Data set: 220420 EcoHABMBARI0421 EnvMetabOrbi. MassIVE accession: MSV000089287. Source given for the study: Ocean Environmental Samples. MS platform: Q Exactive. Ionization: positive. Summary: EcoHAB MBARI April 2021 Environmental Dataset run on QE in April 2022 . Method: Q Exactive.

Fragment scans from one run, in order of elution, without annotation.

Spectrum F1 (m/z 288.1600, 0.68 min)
over 70%: m/z 288.1606
up to 10%: m/z 86.0966, 88.0759, 98.0602, 100.0757, 124.0217, 150.1277, 198.1279, 226.1593, 228.1231, 242.1181, 244.1341, 270.1509, 271.1102

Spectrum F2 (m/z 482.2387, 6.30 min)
over 70%: m/z 429.1969, 447.1612, 447.2141
30 to 70%: m/z 104.1071, 184.0735, 355.1540, 369.1717, 383.1877, 387.1391, 401.1515, 401.2034, 411.1801, 419.1622, 465.2149

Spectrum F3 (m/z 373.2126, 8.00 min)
over 70%: m/z 355.1931
30 to 70%: m/z 95.0855, 105.0701, 107.0856, 119.0854, 131.0857, 135.0807, 145.1013, 159.1173, 204.0660, 225.1278, 309.1854, 327.1957, 355.1534

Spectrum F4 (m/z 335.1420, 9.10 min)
over 70%: m/z 275.1228, 275.1640, 303.1589, 317.1330, 317.1749
30 to 70%: m/z 107.0858, 145.1013, 235.0898, 243.1392, 257.1539, 262.0903, 317.2112, 318.1780, 335.1447

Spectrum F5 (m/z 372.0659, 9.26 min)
over 70%: m/z 98.9843
30 to 70%: m/z 174.9923
10 to 30%: m/z 251.0004
up to 10%: m/z 327.0085
